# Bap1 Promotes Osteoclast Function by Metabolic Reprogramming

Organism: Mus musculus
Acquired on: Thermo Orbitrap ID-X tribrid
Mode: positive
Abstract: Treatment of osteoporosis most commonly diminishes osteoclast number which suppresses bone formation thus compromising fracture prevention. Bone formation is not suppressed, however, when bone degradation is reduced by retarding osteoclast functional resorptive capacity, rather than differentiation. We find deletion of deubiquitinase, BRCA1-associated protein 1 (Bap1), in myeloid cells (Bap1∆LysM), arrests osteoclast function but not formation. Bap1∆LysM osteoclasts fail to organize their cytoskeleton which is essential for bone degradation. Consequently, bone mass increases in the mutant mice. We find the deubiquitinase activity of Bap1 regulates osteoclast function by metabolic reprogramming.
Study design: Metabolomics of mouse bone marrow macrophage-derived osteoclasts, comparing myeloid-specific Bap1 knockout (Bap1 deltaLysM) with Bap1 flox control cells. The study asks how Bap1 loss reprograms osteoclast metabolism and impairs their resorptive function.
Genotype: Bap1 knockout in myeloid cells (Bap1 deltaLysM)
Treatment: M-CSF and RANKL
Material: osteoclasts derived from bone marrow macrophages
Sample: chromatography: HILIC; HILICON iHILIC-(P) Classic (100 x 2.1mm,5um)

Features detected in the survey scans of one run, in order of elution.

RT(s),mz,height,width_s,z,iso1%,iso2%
768,183.113,3.1e3,17,-,-,-
768,181.108,2.9e3,42,-,-,-
768,382.903,2.8e3,13,-,-,-
768,224.164,2.7e3,27,-,-,-
768,192.102,2.3e3,35,-,-,-
768,224.128,2.2e3,15,-,-,-
770,204.138,3.9e3,90,-,-,-
770,473.265,3.7e3,75,-,-,-
770,199.987,3.7e3,139,-,-,-
770,228.159,3.6e3,96,-,-,-
770,220.118,3.5e3,46,-,-,-
770,134.096,3.2e3,81,-,-,-
770,224.950,3.0e3,85,-,-,-
770,137.046,2.9e3,25,-,-,-
770,427.378,2.9e3,33,-,-,-
772,132.077,1.6e4,8,-,-,-
772,165.066,2.6e3,33,-,-,-
774,161.096,4.7e3,92,-,-,-
774,169.076,3.7e3,58,-,-,-
774,182.092,3.5e3,15,-,-,-
774,112.062,2.3e3,27,-,-,-
776,141.114,1.6e4,8,-,-,-
776,202.924,8.9e3,11,-,-,-
776,348.881,4.1e3,17,-,-,-
776,89.060,3.5e3,112,-,-,-
776,175.119,3.5e3,15,-,-,-
776,167.048,2.8e3,19,-,-,-
776,176.082,2.4e3,19,-,-,-
776,296.876,2.3e3,10,-,-,-
778,194.085,1.2e4,40,-,-,-
778,206.154,6.6e3,104,-,-,-
778,342.876,5.4e3,58,-,-,-
778,237.911,5.4e3,99,-,-,-
778,164.082,4.6e3,21,-,-,-
778,159.067,3.2e3,15,-,-,-
778,170.092,2.6e3,23,-,-,-
778,121.089,2.4e3,25,-,-,-
778,258.978,1.9e3,15,-,-,-
780,198.953,7.3e4,21,-,-,-
780,233.915,3.0e4,83,-,-,-
780,332.331,4.3e3,61,-,-,-
780,200.128,4.2e3,75,-,-,-
780,115.070,4.0e3,89,-,-,-
780,103.087,3.9e3,56,-,-,-
780,167.118,3.0e3,50,-,-,-
780,244.154,2.7e3,17,-,-,-
780,193.108,2.5e3,25,-,-,-
780,213.123,2.1e3,13,-,-,-
781,74.096,3.8e4,70,-,-,-
781,302.884,4.0e3,91,-,-,-
781,140.002,3.5e3,33,-,-,-
783,313.176,3.3e3,8,-,-,-
783,164.007,3.2e3,67,-,-,-
783,99.068,2.3e3,27,-,-,-
785,98.070,9.2e3,19,-,-,-
785,211.133,4.0e3,112,-,-,-
785,99.044,3.4e3,48,-,-,-
785,120.024,2.4e3,17,-,-,-
785,74.071,2.4e3,19,-,-,-
787,173.479,1.3e4,17,-,-,-
787,194.085,1.3e4,19,-,-,-
787,604.384,8.3e3,15,1,40,-
787,173.082,3.8e3,110,-,-,-
787,278.211,3.7e3,110,-,-,-
787,162.103,3.0e3,23,-,-,-
787,98.073,2.9e3,12,-,-,-
787,96.081,2.5e3,40,-,-,-
787,89.035,2.2e3,17,-,-,-
789,92.037,1.1e5,15,-,-,-
789,128.954,5.6e4,12,-,-,-
789,103.956,1.0e4,109,-,-,-
789,162.009,8.0e3,87,-,-,-
789,616.827,7.9e3,54,-,-,-
789,88.051,3.3e3,54,-,-,-
789,101.060,3.2e3,64,-,-,-
789,658.783,2.9e3,21,-,-,-
789,138.103,2.9e3,13,-,-,-
789,181.108,2.8e3,17,-,-,-
789,198.112,2.7e3,21,-,-,-
789,175.098,2.2e3,29,-,-,-
791,276.196,1.8e4,106,-,-,-
791,202.924,7.5e3,12,-,-,-
791,199.152,3.9e3,58,-,-,-
791,136.112,3.9e3,79,-,-,-
791,147.055,3.7e3,58,-,-,-
791,137.107,3.6e3,48,-,-,-
791,192.138,3.1e3,17,-,-,-
791,193.122,3.0e3,19,-,-,-
791,126.103,2.3e3,15,-,-,-
793,129.077,8.2e3,98,-,-,-
793,415.211,5.1e3,100,-,-,-
793,94.065,4.8e3,23,-,-,-
793,186.124,4.0e3,50,-,-,-
793,187.108,3.2e3,23,-,-,-
793,660.791,2.9e3,23,-,-,-
793,726.845,2.9e3,12,-,-,-
793,427.378,2.9e3,12,-,-,-
793,301.942,2.8e3,35,-,-,-
793,139.112,2.7e3,17,-,-,-
793,137.046,2.5e3,27,-,-,-
